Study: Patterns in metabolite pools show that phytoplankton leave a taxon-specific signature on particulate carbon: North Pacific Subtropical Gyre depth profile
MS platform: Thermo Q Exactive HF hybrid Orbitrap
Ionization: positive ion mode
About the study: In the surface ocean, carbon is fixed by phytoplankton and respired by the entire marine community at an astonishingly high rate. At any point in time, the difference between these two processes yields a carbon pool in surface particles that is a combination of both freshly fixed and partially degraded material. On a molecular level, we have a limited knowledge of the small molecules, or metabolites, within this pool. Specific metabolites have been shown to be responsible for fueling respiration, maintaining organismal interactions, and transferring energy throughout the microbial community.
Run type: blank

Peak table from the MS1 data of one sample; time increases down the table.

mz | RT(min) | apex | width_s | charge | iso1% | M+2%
141.047 | 7.35 | 3.8e5 | 1 | - | - | -
104.071 | 7.35 | 3.8e5 | 1 | - | - | -
127.039 | 7.35 | 2.4e5 | 1 | - | - | -
110.060 | 7.35 | 1.5e5 | 1 | - | - | -
126.055 | 7.35 | 1.3e5 | 1 | - | - | -
96.045 | 7.35 | 8.6e4 | 1 | - | - | -
310.180 | 7.36 | 6.2e4 | 3 | - | - | -
156.991 | 7.36 | 1.3e5 | 2 | - | - | -
131.035 | 7.36 | 5.3e4 | 3 | - | - | -
751.324 | 7.37 | 5.5e4 | 6 | - | - | -
561.268 | 7.38 | 1.9e5 | 3 | 1 | 27 | -
539.286 | 7.38 | 1.2e5 | 3 | 1 | 28 | -
556.313 | 7.38 | 9.4e4 | 3 | 1 | 37 | -
216.196 | 7.38 | 6.3e4 | 3 | - | - | -
584.344 | 7.38 | 6.3e4 | 3 | 1 | 33 | -
331.154 | 7.40 | 4.9e5 | 3 | 1 | 20 | -
246.594 | 7.40 | 5.1e4 | 3 | 2 | 34 | -
426.234 | 7.41 | 1.8e5 | 3 | 2 | 41 | -
834.434 | 7.41 | 1.1e5 | 3 | 1 | 38 | -
156.991 | 7.41 | 1.3e5 | 2 | - | - | -
428.712 | 7.41 | 7.4e4 | 3 | 2 | 55 | -
131.035 | 7.41 | 6.5e4 | 1 | - | - | -
500.380 | 7.42 | 7.1e4 | 5 | 1 | 29 | -
180.102 | 7.42 | 5.0e4 | 3 | - | - | -
141.047 | 7.42 | 1.8e5 | 1 | - | - | -
156.991 | 7.44 | 1.2e5 | 3 | - | - | -
199.988 | 7.44 | 5.5e5 | 3 | - | - | -
887.390 | 7.44 | 5.1e4 | 11 | - | - | -
260.114 | 7.45 | 5.2e4 | 6 | - | - | -
136.062 | 7.46 | 2.8e5 | 2 | - | - | -
245.159 | 7.46 | 1.1e5 | 4 | 1 | 17 | -
201.131 | 7.46 | 7.7e4 | 10 | - | - | -
131.035 | 7.47 | 6.4e4 | 4 | - | - | -
220.079 | 7.47 | 2.2e5 | 5 | 2 | 19 | -
316.228 | 7.47 | 1.1e5 | 3 | 1 | 18 | -
199.566 | 7.47 | 9.7e4 | 5 | 2 | 14 | -
640.319 | 7.49 | 6.7e4 | 2 | - | - | -
524.271 | 7.49 | 5.5e4 | 3 | - | - | -
419.207 | 7.49 | 5.2e4 | 3 | - | - | -
139.988 | 7.50 | 5.5e5 | 1 | - | - | -
158.986 | 7.50 | 3.9e5 | 1 | - | - | -
181.015 | 7.50 | 3.3e5 | 1 | - | - | -
141.984 | 7.50 | 1.9e5 | 1 | - | - | -
198.017 | 7.50 | 1.9e5 | 1 | - | - | -
184.986 | 7.50 | 1.7e5 | 1 | - | - | -
183.010 | 7.50 | 1.1e5 | 1 | - | - | -
132.035 | 7.50 | 8.1e4 | 1 | - | - | -
207.552 | 7.50 | 7.9e4 | 6 | - | - | -
779.371 | 7.50 | 6.4e4 | 6 | - | - | -
287.164 | 7.50 | 6.3e4 | 3 | - | - | -
286.157 | 7.51 | 3.0e5 | 3 | - | - | -
314.212 | 7.54 | 6.9e4 | 3 | - | - | -
156.991 | 7.54 | 1.2e5 | 3 | - | - | -
561.268 | 7.54 | 5.3e4 | 3 | - | - | -
141.047 | 7.55 | 5.1e5 | 1 | - | - | -
127.039 | 7.55 | 2.0e5 | 1 | - | - | -
143.034 | 7.55 | 1.2e5 | 2 | - | - | -
126.055 | 7.55 | 1.1e5 | 1 | - | - | -
110.060 | 7.55 | 1.0e5 | 1 | - | - | -
144.102 | 7.55 | 9.8e4 | 2 | - | - | -
96.045 | 7.55 | 7.7e4 | 2 | - | - | -
128.071 | 7.55 | 7.0e4 | 2 | - | - | -
151.092 | 7.55 | 6.0e4 | 2 | - | - | -
131.035 | 7.58 | 7.1e4 | 6 | - | - | -
596.329 | 7.59 | 2.6e5 | 3 | 1 | 27 | -
156.991 | 7.59 | 1.3e5 | 2 | - | - | -
295.112 | 7.59 | 1.2e5 | 3 | 2 | 32 | -
303.098 | 7.59 | 5.2e4 | 2 | - | - | -
172.170 | 7.59 | 4.9e4 | 4 | - | - | -
265.105 | 7.60 | 7.1e4 | 4 | - | - | -
316.228 | 7.63 | 6.5e4 | 3 | - | - | -
131.035 | 7.63 | 8.1e4 | 8 | - | - | -
844.402 | 7.63 | 5.1e4 | 8 | 1 | 51 | -
136.062 | 7.64 | 2.1e5 | 1 | - | - | -
141.047 | 7.64 | 1.5e5 | 1 | - | - | -
198.186 | 7.66 | 3.4e5 | 3 | 1 | 14 | -
156.991 | 7.67 | 1.3e5 | 6 | - | - | -
561.268 | 7.67 | 6.6e4 | 3 | 1 | 23 | -
417.228 | 7.68 | 2.8e5 | 3 | 1 | 25 | -
353.211 | 7.68 | 6.8e4 | 3 | - | - | -
371.222 | 7.68 | 5.0e4 | 3 | - | - | -
188.564 | 7.70 | 1.9e5 | 3 | - | - | -
136.062 | 7.71 | 3.5e5 | 1 | - | - | -
141.047 | 7.71 | 2.3e5 | 1 | - | - | -
127.039 | 7.71 | 7.4e4 | 4 | - | - | -
209.077 | 7.71 | 1.6e5 | 2 | - | - | -
199.988 | 7.72 | 5.2e5 | 4 | 1 | 5 | -
316.228 | 7.72 | 5.2e5 | 2 | 1 | 22 | -
382.244 | 7.72 | 8.5e4 | 12 | - | - | -
195.550 | 7.73 | 1.8e5 | 4 | - | - | -
216.097 | 7.73 | 5.8e4 | 18 | - | - | -
95.050 | 7.74 | 6.0e5 | 3 | 1 | 4 | -
282.076 | 7.74 | 2.7e5 | 3 | 2 | 27 | -
360.118 | 7.74 | 1.7e5 | 3 | 2 | 33 | -
339.069 | 7.74 | 1.4e5 | 4 | 1 | 14 | -
195.051 | 7.74 | 1.3e5 | 3 | - | - | -
197.046 | 7.74 | 8.6e4 | 4 | - | - | -
175.535 | 7.74 | 8.5e4 | 4 | - | - | -
209.573 | 7.74 | 8.1e4 | 4 | - | - | -
253.577 | 7.74 | 6.8e4 | 3 | - | - | -
339.605 | 7.74 | 6.8e4 | 2 | - | - | -
231.116 | 7.74 | 6.7e4 | 5 | - | - | -
278.027 | 7.74 | 3.4e5 | 4 | 1 | 10 | 5
294.000 | 7.74 | 2.4e5 | 4 | 1 | 10 | -
167.549 | 7.74 | 2.2e5 | 4 | 2 | 14 | -
180.073 | 7.74 | 1.5e5 | 4 | 2 | 18 | -
275.088 | 7.74 | 1.1e5 | 3 | 2 | 31 | -
216.561 | 7.74 | 8.7e4 | 3 | - | - | -
215.090 | 7.74 | 8.0e4 | 8 | - | - | -
190.058 | 7.74 | 7.4e4 | 4 | - | - | -
450.249 | 7.74 | 6.8e4 | 3 | - | - | -
319.054 | 7.75 | 3.6e5 | 4 | 1 | 14 | 4
189.060 | 7.75 | 1.7e5 | 4 | 2 | 18 | -
433.223 | 7.75 | 5.8e4 | 3 | - | - | -
289.144 | 7.76 | 3.4e5 | 3 | 1 | 16 | -
361.165 | 7.76 | 5.7e4 | 3 | - | - | -
156.991 | 7.77 | 1.2e5 | 3 | - | - | -
183.565 | 7.80 | 4.9e4 | 3 | - | - | -
199.988 | 7.81 | 5.1e5 | 3 | - | - | -
287.149 | 7.81 | 3.9e5 | 3 | 1 | 15 | -
156.991 | 7.81 | 1.2e5 | 4 | - | - | -
141.047 | 7.83 | 1.5e5 | 1 | - | - | -
131.035 | 7.84 | 8.0e4 | 3 | - | - | -
136.062 | 7.87 | 1.9e5 | 3 | - | - | -
141.047 | 7.87 | 1.2e5 | 2 | - | - | -
131.035 | 7.88 | 6.3e4 | 3 | - | - | -
590.010 | 7.89 | 1.3e5 | 3 | 1 | 14 | -
605.982 | 7.89 | 8.5e4 | 2 | - | - | -
265.104 | 7.89 | 8.0e4 | 4 | - | - | -
272.186 | 7.91 | 7.6e4 | 3 | - | - | -
255.159 | 7.92 | 2.9e5 | 3 | 1 | 14 | -
300.217 | 7.92 | 7.9e4 | 3 | - | - | -
131.035 | 7.92 | 8.2e4 | 8 | - | - | -
226.180 | 7.93 | 5.0e5 | 3 | 1 | 14 | -
353.158 | 7.93 | 4.5e5 | 3 | 1 | 18 | -
376.233 | 7.93 | 3.0e5 | 3 | 1 | 20 | -
331.175 | 7.93 | 1.7e5 | 3 | 1 | 18 | -
266.173 | 7.93 | 1.2e5 | 3 | - | - | -
156.991 | 7.93 | 1.2e5 | 5 | - | - | -
470.333 | 7.93 | 8.0e4 | 7 | - | - | -
289.249 | 7.93 | 5.2e4 | 3 | - | - | -
113.060 | 7.93 | 4.3e5 | 3 | 1 | 5 | -
156.991 | 7.97 | 1.3e5 | 4 | - | - | -
319.139 | 7.97 | 9.7e4 | 3 | - | - | -
199.988 | 7.98 | 5.0e5 | 11 | - | - | -
247.166 | 7.98 | 5.8e4 | 3 | - | - | -
311.186 | 7.98 | 1.0e5 | 3 | 1 | 20 | -
293.175 | 7.98 | 6.9e4 | 3 | 1 | 22 | -
343.154 | 7.98 | 6.2e4 | 3 | - | - | -
328.212 | 7.98 | 5.7e4 | 3 | - | - | -
136.062 | 8.00 | 5.7e5 | 1 | - | - | -
141.047 | 8.00 | 3.8e5 | 1 | - | - | -
127.039 | 8.00 | 1.3e5 | 4 | - | - | -
126.055 | 8.00 | 8.8e4 | 3 | - | - | -
177.055 | 8.02 | 3.5e5 | 3 | 1 | 10 | -
223.097 | 8.02 | 3.5e5 | 3 | 1 | 12 | -
190.050 | 8.02 | 1.7e5 | 2 | - | - | -
223.163 | 8.03 | 1.7e5 | 2 | - | - | -
143.034 | 8.03 | 9.5e4 | 3 | - | - | -
183.140 | 8.03 | 6.2e4 | 1 | - | - | -
392.228 | 8.04 | 7.4e4 | 3 | - | - | -
303.159 | 8.05 | 5.9e4 | 4 | - | - | -
316.228 | 8.06 | 7.2e4 | 3 | 1 | 24 | -
433.223 | 8.08 | 3.1e5 | 3 | 1 | 24 | -
331.191 | 8.08 | 1.8e5 | 3 | 1 | 25 | -
450.249 | 8.08 | 1.3e5 | 3 | 1 | 32 | -
640.319 | 8.08 | 9.2e4 | 3 | 1 | 31 | -
313.180 | 8.08 | 6.3e4 | 3 | 1 | 24 | -
127.039 | 8.09 | 1.8e5 | 1 | - | - | -
110.060 | 8.09 | 7.2e4 | 1 | - | - | -
96.045 | 8.09 | 6.4e4 | 2 | - | - | -
297.628 | 8.09 | 5.2e4 | 3 | - | - | -
136.062 | 8.09 | 5.6e5 | 1 | - | - | -
141.047 | 8.09 | 4.3e5 | 1 | - | - | -
230.085 | 8.09 | 1.1e5 | 1 | - | - | -
143.034 | 8.09 | 9.5e4 | 2 | - | - | -
126.055 | 8.09 | 6.8e4 | 1 | - | - | -
170.027 | 8.09 | 6.7e4 | 1 | - | - | -
249.134 | 8.09 | 6.0e4 | 3 | - | - | -
156.991 | 8.12 | 1.3e5 | 7 | - | - | -
572.401 | 8.13 | 5.8e4 | 5 | - | - | -
123.046 | 8.15 | 1.8e5 | 77 | - | - | -
156.991 | 8.16 | 1.3e5 | 3 | - | - | -
131.035 | 8.16 | 8.1e4 | 4 | - | - | -
199.988 | 8.17 | 4.9e5 | 4 | - | - | -
405.228 | 8.17 | 7.8e4 | 3 | 1 | 25 | -
123.551 | 8.17 | 6.6e4 | 355 | - | - | -
367.212 | 8.17 | 4.9e4 | 4 | - | - | -
136.062 | 8.18 | 4.3e5 | 1 | - | - | -
225.196 | 8.18 | 3.7e5 | 20 | - | - | -
141.047 | 8.18 | 3.3e5 | 1 | - | - | -
116.053 | 8.18 | 1.1e5 | 2 | - | - | -
127.039 | 8.18 | 1.0e5 | 3 | - | - | -
199.988 | 8.19 | 5.0e5 | 2 | 1 | 5 | -
156.991 | 8.21 | 1.2e5 | 2 | - | - | -
347.186 | 8.22 | 8.3e4 | 3 | - | - | -
417.228 | 8.22 | 6.5e4 | 3 | 1 | 28 | -
181.048 | 8.23 | 9.8e4 | 400 | - | - | -
199.988 | 8.24 | 4.7e5 | 4 | - | - | -
226.200 | 8.24 | 5.0e4 | 20 | - | - | -
156.991 | 8.25 | 1.3e5 | 3 | - | - | -
349.201 | 8.26 | 5.6e4 | 4 | - | - | -
156.991 | 8.28 | 1.3e5 | 3 | - | - | -
277.180 | 8.29 | 7.3e4 | 3 | - | - | -
433.223 | 8.31 | 6.3e4 | 4 | 1 | 24 | -
199.988 | 8.32 | 4.7e5 | 3 | - | - | -
366.228 | 8.32 | 8.4e4 | 3 | 1 | 18 | -
633.289 | 8.32 | 7.7e4 | 5 | 1 | 42 | -
136.062 | 8.33 | 4.3e5 | 1 | - | - | -
141.047 | 8.33 | 2.8e5 | 1 | - | - | -
127.039 | 8.33 | 1.6e5 | 1 | - | - | -
126.055 | 8.33 | 8.1e4 | 1 | - | - | -
110.060 | 8.33 | 7.9e4 | 3 | - | - | -
156.991 | 8.36 | 1.3e5 | 5 | - | - | -
358.274 | 8.37 | 5.7e4 | 3 | 1 | 26 | -
131.035 | 8.37 | 8.1e4 | 7 | - | - | -
136.062 | 8.38 | 3.4e5 | 1 | - | - | -
141.047 | 8.38 | 2.2e5 | 1 | - | - | -
127.039 | 8.38 | 8.8e4 | 2 | - | - | -
183.140 | 8.38 | 5.7e4 | 7 | - | - | -
156.991 | 8.41 | 1.2e5 | 2 | - | - | -
297.149 | 8.41 | 5.4e4 | 3 | - | - | -
315.159 | 8.42 | 5.2e5 | 3 | 1 | 20 | -
199.988 | 8.42 | 4.8e5 | 3 | - | - | -
238.597 | 8.42 | 9.8e4 | 3 | 2 | 24 | -
246.583 | 8.42 | 5.6e4 | 3 | - | - | -
228.196 | 8.42 | 5.7e5 | 8 | 1 | 13 | -
136.062 | 8.42 | 4.8e5 | 1 | - | - | -
141.047 | 8.42 | 3.0e5 | 1 | - | - | -
127.039 | 8.42 | 1.5e5 | 1 | - | - | -
333.206 | 8.42 | 1.0e5 | 6 | 1 | 28 | -
126.055 | 8.42 | 8.9e4 | 1 | - | - | -
105.044 | 8.42 | 6.9e4 | 2 | - | - | -
111.117 | 8.42 | 6.8e4 | 4 | - | - | -
110.060 | 8.42 | 5.5e4 | 1 | - | - | -
129.128 | 8.43 | 1.3e5 | 3 | - | - | -
615.279 | 8.43 | 1.2e5 | 3 | 1 | 35 | -
250.178 | 8.43 | 7.3e4 | 7 | - | - | -
610.323 | 8.43 | 5.5e4 | 3 | 1 | 37 | -
156.991 | 8.44 | 1.3e5 | 3 | - | - | -
131.035 | 8.45 | 8.5e4 | 6 | - | - | -
338.212 | 8.46 | 7.7e4 | 3 | 1 | 24 | -
373.186 | 8.46 | 7.4e4 | 3 | 1 | 23 | -
390.213 | 8.46 | 1.2e5 | 3 | - | - | -
395.168 | 8.46 | 6.2e4 | 3 | - | - | -
156.991 | 8.49 | 1.3e5 | 3 | - | - | -
351.217 | 8.49 | 8.2e4 | 5 | 1 | 22 | -
305.192 | 8.49 | 5.5e4 | 273 | - | - | -
172.170 | 8.52 | 2.3e5 | 3 | 1 | 8 | -
94.547 | 8.52 | 5.1e4 | 19 | - | - | -
633.289 | 8.53 | 6.9e4 | 3 | 1 | 37 | -
440.286 | 8.54 | 1.7e5 | 4 | 1 | 21 | -
156.991 | 8.54 | 1.2e5 | 10 | - | - | -
131.035 | 8.54 | 9.4e4 | 6 | - | - | -
141.047 | 8.55 | 1.2e5 | 1 | - | - | -
111.117 | 8.56 | 1.4e5 | 3 | - | - | -
349.195 | 8.56 | 7.2e4 | 4 | 1 | 30 | -
269.211 | 8.56 | 5.3e4 | 11 | - | - | -
199.169 | 8.56 | 2.6e5 | 4 | 1 | 12 | -
217.180 | 8.56 | 1.1e5 | 4 | - | - | -
189.607 | 8.56 | 5.3e4 | 3 | - | - | -
371.185 | 8.57 | 4.9e4 | 4 | - | - | -
199.988 | 8.58 | 4.7e5 | 4 | - | - | -
344.243 | 8.58 | 7.5e4 | 3 | - | - | -
327.217 | 8.58 | 5.2e4 | 3 | - | - | -
311.186 | 8.59 | 1.1e5 | 5 | 1 | 21 | -
273.149 | 8.59 | 6.9e4 | 3 | - | - | -
615.279 | 8.60 | 2.7e5 | 3 | 1 | 35 | -
610.323 | 8.60 | 1.8e5 | 3 | 1 | 35 | -
593.296 | 8.60 | 1.5e5 | 3 | 1 | 35 | -
378.192 | 8.63 | 1.0e5 | 3 | 1 | 19 | -
293.175 | 8.63 | 6.1e4 | 3 | - | - | -
343.154 | 8.63 | 7.3e4 | 3 | 1 | 24 | -
141.047 | 8.65 | 1.6e5 | 3 | - | - | -
127.039 | 8.65 | 1.2e5 | 1 | - | - | -
126.055 | 8.65 | 5.6e4 | 1 | - | - | -
343.296 | 8.66 | 1.8e5 | 3 | 1 | 21 | -
351.217 | 8.67 | 2.2e5 | 3 | 1 | 19 | -
373.201 | 8.67 | 8.5e4 | 5 | 1 | 22 | -
136.062 | 8.68 | 3.0e5 | 1 | - | - | -
141.047 | 8.68 | 2.0e5 | 1 | - | - | -
433.223 | 8.68 | 5.0e4 | 5 | - | - | -
447.238 | 8.69 | 5.3e4 | 5 | 1 | 26 | -
601.263 | 8.70 | 6.5e4 | 2 | 1 | 38 | -
596.307 | 8.71 | 7.3e4 | 3 | 1 | 37 | -
415.212 | 8.71 | 6.6e4 | 3 | 1 | 23 | -
387.181 | 8.74 | 5.8e4 | 3 | - | - | -
404.207 | 8.74 | 4.9e4 | 3 | - | - | -
131.035 | 8.74 | 9.6e4 | 20 | - | - | -
323.222 | 8.74 | 5.7e4 | 3 | - | - | -
199.988 | 8.78 | 4.5e5 | 3 | - | - | -
368.244 | 8.78 | 1.7e5 | 3 | 1 | 19 | -
351.217 | 8.78 | 1.1e5 | 3 | 1 | 15 | 50
333.206 | 8.78 | 1.0e5 | 3 | 1 | 19 | -
305.211 | 8.78 | 5.1e4 | 3 | - | - | -
647.305 | 8.79 | 1.3e5 | 3 | 1 | 38 | -
642.350 | 8.79 | 1.1e5 | 3 | 1 | 31 | -
380.244 | 8.79 | 6.4e4 | 3 | - | - | -
498.307 | 8.79 | 5.3e4 | 3 | - | - | -
287.164 | 8.79 | 1.6e5 | 3 | 1 | 18 | -
357.168 | 8.79 | 1.3e5 | 3 | 1 | 22 | -
352.212 | 8.79 | 1.2e5 | 3 | - | - | -
303.159 | 8.79 | 1.1e5 | 3 | 1 | 20 | -
369.206 | 8.79 | 1.1e5 | 3 | 1 | 26 | -
335.186 | 8.79 | 8.8e4 | 3 | 1 | 23 | -
356.222 | 8.79 | 5.1e4 | 3 | - | - | -
199.988 | 8.80 | 4.7e5 | 3 | 1 | 3 | -
195.102 | 8.80 | 1.6e5 | 16 | 1 | 13 | -
387.217 | 8.80 | 9.2e4 | 4 | 1 | 26 | -
167.070 | 8.80 | 5.0e4 | 17 | - | - | -
405.228 | 8.81 | 8.9e4 | 6 | 1 | 24 | -
317.175 | 8.82 | 7.0e4 | 10 | 1 | 25 | -
331.191 | 8.85 | 7.5e4 | 5 | 1 | 21 | -
331.154 | 8.85 | 5.3e4 | 3 | - | - | -
136.062 | 8.88 | 1.3e5 | 1 | - | - | -
371.222 | 8.88 | 1.0e5 | 3 | 1 | 31 | -
141.047 | 8.88 | 8.5e4 | 1 | - | - | -
127.039 | 8.88 | 5.5e4 | 1 | - | - | -
351.217 | 8.89 | 2.4e5 | 3 | 1 | 22 | -
373.200 | 8.89 | 9.6e4 | 5 | - | - | -
199.988 | 8.92 | 4.6e5 | 5 | - | - | -
419.243 | 8.93 | 3.8e5 | 3 | 1 | 24 | -
441.225 | 8.93 | 6.3e4 | 3 | 1 | 32 | -
401.233 | 8.93 | 5.2e4 | 4 | - | - | -
436.270 | 8.94 | 5.0e4 | 3 | - | - | -
135.097 | 8.95 | 2.8e5 | 3 | 1 | 13 | 4
192.096 | 8.95 | 2.0e5 | 3 | - | - | -
193.102 | 8.95 | 7.3e4 | 2 | - | - | -
136.062 | 8.95 | 4.1e5 | 1 | - | - | -
141.047 | 8.95 | 2.5e5 | 1 | - | - | -
313.179 | 8.95 | 1.2e5 | 3 | - | - | -
127.039 | 8.95 | 1.1e5 | 1 | - | - | -
126.055 | 8.95 | 5.2e4 | 1 | - | - | -
307.097 | 8.96 | 1.1e5 | 3 | 1 | 22 | -
331.154 | 8.96 | 7.5e4 | 3 | - | - | -
498.307 | 8.96 | 5.2e4 | 3 | - | - | -
131.035 | 9.00 | 8.5e4 | 7 | - | - | -
199.988 | 9.01 | 4.4e5 | 4 | - | - | -
343.191 | 9.01 | 8.0e4 | 3 | 1 | 22 | -
368.244 | 9.03 | 1.3e5 | 3 | - | - | -
274.274 | 9.03 | 6.4e5 | 4 | 1 | 16 | -
315.196 | 9.03 | 5.6e4 | 6 | 1 | 26 | -
375.217 | 9.04 | 5.8e4 | 3 | - | - | -
136.062 | 9.05 | 3.0e5 | 1 | - | - | -
141.047 | 9.05 | 1.8e5 | 1 | - | - | -
199.988 | 9.06 | 4.4e5 | 5 | - | - | -
389.233 | 9.06 | 7.0e4 | 3 | - | - | -
299.201 | 9.06 | 5.0e4 | 3 | - | - | -
417.228 | 9.07 | 1.7e5 | 3 | 1 | 24 | -
253.180 | 9.08 | 7.2e4 | 3 | - | - | -
403.248 | 9.08 | 5.4e4 | 3 | 1 | 27 | -
329.006 | 9.08 | 1.2e5 | 3 | - | - | -
327.008 | 9.08 | 1.0e5 | 4 | - | - | -
301.285 | 9.09 | 8.8e4 | 3 | 1 | 15 | -
433.223 | 9.09 | 5.1e4 | 4 | - | - | -
272.222 | 9.10 | 5.7e4 | 3 | - | - | -
188.564 | 9.11 | 8.0e4 | 41 | - | - | -
156.991 | 9.11 | 1.2e5 | 1 | - | - | -
131.035 | 9.11 | 8.7e4 | 5 | - | - | -
404.228 | 9.11 | 7.0e4 | 3 | - | - | -
393.286 | 9.11 | 5.8e4 | 3 | 1 | 29 | -
376.260 | 9.12 | 8.6e4 | 3 | 1 | 22 | -
421.318 | 9.12 | 6.6e4 | 2 | - | - | -
351.217 | 9.12 | 4.0e5 | 3 | 1 | 20 | -
368.244 | 9.12 | 3.9e5 | 3 | 1 | 20 | -
373.199 | 9.12 | 2.2e5 | 3 | 1 | 21 | -
333.206 | 9.12 | 1.3e5 | 3 | 1 | 23 | -
305.211 | 9.12 | 1.2e5 | 3 | 1 | 29 | -
167.107 | 9.12 | 1.2e5 | 3 | - | - | -
498.328 | 9.12 | 1.1e5 | 4 | 1 | 31 | -
396.275 | 9.12 | 9.2e4 | 3 | 1 | 29 | -
317.175 | 9.12 | 6.7e4 | 8 | - | - | -
199.988 | 9.13 | 4.3e5 | 4 | - | - | -
107.086 | 9.13 | 4.9e4 | 4 | - | - | -
156.991 | 9.14 | 1.1e5 | 2 | - | - | -
356.222 | 9.14 | 8.4e4 | 3 | 1 | 28 | -
136.062 | 9.15 | 1.8e5 | 1 | - | - | -
141.047 | 9.15 | 1.2e5 | 1 | - | - | -
287.164 | 9.17 | 1.3e5 | 3 | 1 | 20 | -
329.175 | 9.17 | 6.9e4 | 5 | 1 | 25 | -
156.991 | 9.18 | 1.1e5 | 4 | - | - | -
387.217 | 9.18 | 1.2e5 | 10 | 1 | 27 | -
136.062 | 9.20 | 2.7e5 | 1 | - | - | -
95.050 | 9.20 | 2.2e5 | 44 | - | - | -
141.047 | 9.20 | 1.7e5 | 1 | - | - | -
127.039 | 9.20 | 9.0e4 | 1 | - | - | -
143.034 | 9.20 | 8.0e4 | 2 | - | - | -
370.259 | 9.20 | 5.4e4 | 3 | - | - | -
126.055 | 9.20 | 5.1e4 | 1 | - | - | -
417.228 | 9.20 | 3.8e5 | 3 | 1 | 23 | -
295.191 | 9.20 | 5.2e4 | 3 | - | - | -
353.211 | 9.21 | 8.4e4 | 3 | 1 | 23 | -
399.217 | 9.21 | 7.6e4 | 4 | 1 | 21 | 37
371.222 | 9.21 | 7.5e4 | 4 | 1 | 30 | -
418.244 | 9.22 | 6.2e4 | 3 | - | - | -
386.236 | 9.23 | 6.3e4 | 3 | - | - | -
623.284 | 9.25 | 9.6e4 | 3 | 1 | 35 | -
601.301 | 9.25 | 5.1e4 | 3 | 1 | 29 | -
618.328 | 9.26 | 1.0e5 | 3 | 1 | 38 | -
335.222 | 9.26 | 6.6e4 | 8 | 1 | 21 | -
